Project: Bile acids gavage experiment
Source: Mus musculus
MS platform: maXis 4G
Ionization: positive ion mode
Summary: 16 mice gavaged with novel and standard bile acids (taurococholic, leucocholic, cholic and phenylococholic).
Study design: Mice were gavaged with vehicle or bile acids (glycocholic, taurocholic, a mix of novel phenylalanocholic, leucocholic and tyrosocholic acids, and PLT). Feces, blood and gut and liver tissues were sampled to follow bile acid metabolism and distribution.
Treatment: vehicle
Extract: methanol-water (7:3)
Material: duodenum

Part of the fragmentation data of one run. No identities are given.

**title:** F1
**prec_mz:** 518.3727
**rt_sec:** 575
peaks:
249.0659 [9%]
305.1275 [38%]
306.1308 [6%]
361.1891 [100%]
362.1923 [23%]
363.1954 [4%]
417.2493 [29%]
418.2535 [7%]
473.3071 [6%]
474.3242 [4%]

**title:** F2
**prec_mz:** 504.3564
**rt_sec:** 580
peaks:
147.1127 [6%]
151.1030 [7%]
161.1004 [6%]
230.9820 [6%]
235.0521 [24%]
279.0643 [6%]
291.1141 [40%]
292.1128 [8%]
293.1383 [7%]
307.1534 [6%]
347.1232 [6%]
347.1758 [100%]
348.1757 [26%]
365.1860 [7%]
401.3308 [6%]
403.2418 [18%]
431.2261 [7%]
460.3143 [7%]

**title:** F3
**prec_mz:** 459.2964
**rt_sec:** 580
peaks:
95.0887 [5%]
105.0716 [6%]
123.0412 [5%]
134.9806 [5%]
159.0191 [5%]
163.0745 [6%]
175.0338 [5%]
235.0216 [5%]
235.0499 [100%]
236.0518 [24%]
264.1620 [5%]
291.1140 [75%]
292.1130 [22%]
293.1347 [5%]
321.2436 [5%]
347.1754 [34%]
348.1776 [6%]
457.3482 [6%]

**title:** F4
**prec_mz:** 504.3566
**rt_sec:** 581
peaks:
235.0508 [29%]
236.0558 [4%]
291.1127 [59%]
292.1138 [6%]
293.1139 [3%]
347.1736 [100%]
348.1789 [18%]
349.1241 [2%]
349.1937 [4%]
403.2424 [15%]
404.2413 [5%]

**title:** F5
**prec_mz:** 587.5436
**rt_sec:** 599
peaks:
101.0642 [5%]
135.0063 [6%]
177.1185 [6%]
181.0894 [9%]
193.0811 [5%]
198.0412 [6%]
200.9455 [9%]
224.9667 [5%]
244.9754 [8%]
315.0945 [5%]
318.0126 [6%]
320.8686 [5%]
336.9216 [6%]
382.1925 [6%]
421.1939 [7%]
453.2338 [6%]
454.2335 [5%]
587.5455 [100%]

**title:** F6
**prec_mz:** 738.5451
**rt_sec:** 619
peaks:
86.0977 [7%]
89.0625 [4%]
123.0400 [5%]
123.1176 [5%]
133.0923 [5%]
135.0022 [10%]
184.0725 [100%]
185.0765 [15%]
226.9471 [6%]
235.1644 [4%]
237.1111 [5%]
270.9747 [7%]
276.9438 [4%]
289.0218 [5%]
323.0870 [4%]
352.1765 [4%]
456.2965 [4%]
738.5457 [99%]

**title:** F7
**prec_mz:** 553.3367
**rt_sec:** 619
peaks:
145.0973 [7%]
177.0190 [6%]
181.0844 [8%]
211.0966 [11%]
226.9523 [6%]
239.2016 [6%]
261.1501 [7%]
285.0103 [7%]
293.1363 [7%]
295.1505 [7%]
298.3392 [18%]
325.1694 [10%]
365.1894 [7%]
441.2185 [26%]
497.2744 [69%]
498.2778 [23%]
550.6287 [100%]
551.6310 [66%]

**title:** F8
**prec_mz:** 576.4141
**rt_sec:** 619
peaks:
107.0568 [6%]
135.0036 [12%]
195.0558 [8%]
197.0773 [6%]
225.0681 [6%]
291.1269 [7%]
307.1113 [17%]
308.1161 [12%]
311.1528 [7%]
347.2191 [8%]
363.1681 [100%]
364.1700 [15%]
365.1726 [9%]
419.2309 [39%]
420.2253 [13%]
475.2965 [17%]
476.3016 [6%]
521.3354 [9%]

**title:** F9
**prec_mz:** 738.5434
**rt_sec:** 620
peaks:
85.0980 [6%]
86.0989 [5%]
90.9776 [6%]
135.0080 [10%]
149.0203 [6%]
184.0730 [100%]
185.0735 [6%]
186.0829 [5%]
216.9252 [6%]
223.1372 [6%]
225.9386 [6%]
270.9766 [11%]
351.2384 [6%]
395.2393 [5%]
437.0858 [6%]
700.6729 [5%]
735.4977 [7%]
738.5502 [54%]

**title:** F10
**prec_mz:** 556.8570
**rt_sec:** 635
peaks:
96.0473 [20%]
135.0056 [26%]
162.9971 [20%]
180.0675 [23%]
183.0635 [20%]
200.9590 [22%]
205.1205 [19%]
216.9167 [51%]
226.9498 [100%]
253.1398 [24%]
257.0392 [25%]
281.1009 [20%]
313.0816 [20%]
336.9270 [20%]
354.8943 [21%]
369.1854 [35%]
416.8816 [22%]
423.1633 [20%]

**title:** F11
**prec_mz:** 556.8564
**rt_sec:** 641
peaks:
90.9768 [26%]
125.0204 [18%]
158.9608 [29%]
175.0327 [20%]
191.1131 [20%]
195.0997 [24%]
217.0066 [18%]
226.9513 [100%]
293.1296 [24%]
309.1749 [24%]
323.2053 [27%]
355.0334 [23%]
362.2659 [20%]
368.2148 [24%]
421.2352 [20%]
490.2764 [26%]
493.2140 [17%]
555.2859 [33%]

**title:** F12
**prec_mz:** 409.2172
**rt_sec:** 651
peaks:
123.0419 [17%]
135.0035 [100%]
163.0736 [7%]
175.0340 [7%]
179.0661 [16%]
179.1025 [7%]
181.0832 [10%]
195.0986 [8%]
221.1187 [7%]
237.1082 [23%]
293.1340 [6%]
295.1504 [6%]
343.2166 [8%]
349.1609 [6%]
349.1942 [6%]
351.1794 [7%]
407.2033 [9%]
407.2412 [8%]

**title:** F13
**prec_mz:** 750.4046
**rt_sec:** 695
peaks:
117.0923 [3%]
137.0574 [2%]
143.0456 [2%]
162.9056 [2%]
226.9430 [4%]
251.1225 [3%]
256.1200 [2%]
281.1481 [2%]
349.2006 [2%]
449.2583 [3%]
517.4371 [2%]
549.2343 [2%]
709.2851 [3%]
709.3780 [100%]
710.3831 [53%]
711.2842 [3%]
711.3796 [52%]
712.3832 [16%]

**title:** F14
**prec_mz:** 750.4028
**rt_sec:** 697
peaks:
90.9799 [2%]
135.0052 [3%]
226.9509 [3%]
270.9767 [4%]
411.1759 [2%]
423.1944 [2%]
439.2258 [3%]
549.2249 [2%]
709.3773 [100%]
710.3030 [4%]
710.3807 [33%]
711.2916 [3%]
711.3754 [45%]
712.3769 [12%]
713.3890 [4%]

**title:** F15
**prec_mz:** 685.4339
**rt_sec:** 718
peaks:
123.0401 [6%]
135.0041 [5%]
214.9886 [3%]
221.1513 [3%]
223.1302 [4%]
226.9493 [3%]
237.1030 [4%]
273.0226 [3%]
275.0250 [3%]
284.2432 [3%]
319.2107 [3%]
337.1593 [3%]
353.1638 [4%]
353.2014 [3%]
367.1756 [4%]
434.2221 [3%]
682.4056 [3%]
685.4315 [100%]

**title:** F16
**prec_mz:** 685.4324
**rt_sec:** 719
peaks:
83.0849 [1%]
160.9715 [1%]
161.0142 [2%]
197.0830 [2%]
214.0977 [1%]
226.9548 [2%]
253.1026 [1%]
253.1377 [1%]
255.1272 [2%]
267.1167 [2%]
319.2167 [2%]
323.1768 [1%]
351.1772 [1%]
379.2737 [1%]
397.1782 [2%]
497.2814 [1%]
683.5873 [1%]
685.4317 [100%]

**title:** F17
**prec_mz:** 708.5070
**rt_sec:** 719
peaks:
135.0039 [3%]
158.9750 [6%]
195.0830 [3%]
278.1416 [4%]
295.1418 [3%]
495.2647 [58%]
496.2651 [17%]
497.2918 [6%]
551.3259 [83%]
552.3301 [23%]
553.3342 [11%]
607.3870 [100%]
608.3900 [46%]
609.3992 [5%]
639.4910 [7%]
663.4479 [100%]
664.4528 [34%]
665.4587 [9%]

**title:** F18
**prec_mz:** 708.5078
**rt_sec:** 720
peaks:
135.0080 [2%]
158.9643 [2%]
439.1961 [10%]
440.1996 [2%]
495.2627 [66%]
496.2651 [19%]
497.2669 [5%]
551.3246 [100%]
552.3290 [30%]
553.3279 [10%]
554.3259 [2%]
607.3842 [81%]
608.3927 [31%]
609.3942 [8%]
663.4496 [46%]
664.4523 [28%]
665.4537 [4%]

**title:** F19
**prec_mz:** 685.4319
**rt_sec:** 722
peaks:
496.2663 [1%]
553.3430 [1%]
685.4324 [100%]

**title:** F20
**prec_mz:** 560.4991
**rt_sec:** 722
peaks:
111.0854 [5%]
135.0014 [6%]
151.1151 [6%]
175.0269 [6%]
176.0590 [7%]
209.0227 [7%]
210.9654 [8%]
235.1301 [7%]
237.0769 [5%]
315.1982 [6%]
335.2152 [6%]
343.1347 [6%]
520.2654 [5%]
558.4404 [6%]
560.4910 [100%]

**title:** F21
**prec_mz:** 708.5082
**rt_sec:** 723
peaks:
439.2015 [4%]
495.2620 [45%]
496.2645 [12%]
497.2685 [4%]
551.3245 [84%]
552.3281 [28%]
553.3349 [5%]
607.3873 [100%]
608.3899 [43%]
609.3901 [11%]
663.4498 [81%]
664.4551 [36%]
665.4564 [9%]
666.4672 [2%]
708.5071 [3%]

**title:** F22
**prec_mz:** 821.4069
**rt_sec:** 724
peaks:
158.1484 [7%]
159.0847 [4%]
163.0011 [6%]
219.0457 [5%]
222.0734 [4%]
270.9767 [4%]
350.9792 [5%]
407.2625 [5%]
410.1486 [5%]
484.2543 [5%]
685.3724 [6%]
685.4329 [100%]
686.4378 [47%]
687.4417 [15%]
688.4291 [7%]
757.5698 [6%]
817.6358 [5%]

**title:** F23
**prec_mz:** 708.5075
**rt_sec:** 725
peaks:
439.2014 [8%]
495.2628 [78%]
496.2659 [21%]
497.2709 [5%]
551.3254 [100%]
552.3289 [39%]
553.3334 [8%]
607.3879 [95%]
608.3918 [41%]
609.3948 [9%]
663.4504 [61%]
664.4543 [29%]
665.4545 [6%]
708.5082 [2%]

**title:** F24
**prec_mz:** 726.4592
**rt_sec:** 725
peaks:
685.4321 [100%]
686.4340 [47%]
687.4408 [10%]

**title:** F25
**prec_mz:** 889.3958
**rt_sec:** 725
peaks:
90.9771 [9%]
157.9646 [6%]
158.9622 [52%]
184.9828 [6%]
208.1349 [8%]
226.9496 [100%]
227.9555 [8%]
228.1722 [6%]
231.0684 [11%]
253.9947 [6%]
294.9449 [6%]
473.2112 [6%]
560.4927 [6%]
629.4626 [6%]
685.4436 [14%]
686.4153 [7%]
686.4530 [8%]
756.5375 [10%]

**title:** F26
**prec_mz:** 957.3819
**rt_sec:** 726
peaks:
158.9614 [6%]
161.0140 [7%]
195.0969 [6%]
226.9494 [100%]
227.9522 [5%]
291.1258 [7%]
291.1638 [6%]
293.1326 [28%]
293.1716 [16%]
294.1738 [6%]
294.9399 [17%]
295.0988 [6%]
295.1497 [47%]
296.1589 [9%]
297.1263 [8%]
297.1660 [8%]
297.2470 [5%]
685.4291 [23%]

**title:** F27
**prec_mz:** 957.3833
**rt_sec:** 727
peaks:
158.9621 [18%]
218.1817 [8%]
226.9492 [100%]
237.1084 [12%]
291.1111 [10%]
291.1565 [12%]
293.1382 [7%]
293.1679 [13%]
294.9351 [14%]
295.1488 [72%]
296.1086 [8%]
296.1575 [18%]
297.1588 [17%]
311.0115 [6%]
560.4911 [7%]
685.4270 [16%]
686.4393 [6%]
818.4543 [6%]

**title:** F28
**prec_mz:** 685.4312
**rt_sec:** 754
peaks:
103.0156 [5%]
123.0458 [4%]
135.0411 [4%]
175.0017 [4%]
176.0658 [7%]
179.0719 [8%]
226.9476 [10%]
245.0074 [5%]
253.0658 [4%]
269.1400 [4%]
323.1357 [5%]
362.9689 [4%]
368.1528 [4%]
383.1953 [4%]
393.1935 [4%]
435.2332 [5%]
553.4972 [5%]
685.4308 [100%]

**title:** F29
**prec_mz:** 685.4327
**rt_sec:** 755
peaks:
221.1222 [7%]
232.0363 [5%]
235.1125 [5%]
238.1119 [5%]
249.1117 [4%]
269.1339 [4%]
279.1093 [6%]
298.9623 [6%]
301.1106 [4%]
363.1801 [5%]
369.1791 [4%]
377.1487 [4%]
397.2102 [4%]
437.2171 [6%]
615.4560 [6%]
615.4952 [8%]
616.4865 [5%]
685.4302 [100%]

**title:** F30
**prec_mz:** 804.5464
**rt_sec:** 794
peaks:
90.9762 [9%]
146.9795 [72%]
158.9605 [12%]
184.0725 [100%]
226.9492 [44%]
336.9302 [8%]
430.9048 [10%]
472.9034 [10%]
599.4902 [13%]
621.4261 [9%]
621.4818 [53%]
622.4963 [24%]
623.4966 [16%]
745.4739 [25%]
746.4817 [27%]
747.4958 [10%]
748.4954 [12%]
804.5469 [58%]

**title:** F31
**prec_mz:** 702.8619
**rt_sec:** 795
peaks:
90.9805 [2%]
158.9640 [14%]
184.0752 [10%]
200.9498 [3%]
226.9499 [100%]
227.9526 [5%]
294.9347 [4%]
362.9232 [21%]
430.9109 [11%]
497.2534 [6%]
498.2723 [2%]

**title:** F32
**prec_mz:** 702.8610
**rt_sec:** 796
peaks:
90.9774 [4%]
158.9613 [14%]
184.0711 [9%]
200.9527 [2%]
226.9501 [100%]
227.9560 [3%]
228.9485 [3%]
294.9395 [2%]
362.9261 [11%]
430.9073 [7%]
497.2568 [4%]

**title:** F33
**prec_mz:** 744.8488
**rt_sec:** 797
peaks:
146.9742 [3%]
158.9647 [16%]
174.9549 [3%]
184.0738 [14%]
200.9515 [100%]
226.9480 [29%]
310.9330 [3%]
333.8912 [3%]
336.9273 [44%]
337.9292 [5%]
362.9254 [9%]
378.9171 [4%]
404.9135 [10%]
442.8746 [3%]
472.9052 [5%]
537.5206 [4%]
650.7167 [3%]
650.8729 [6%]
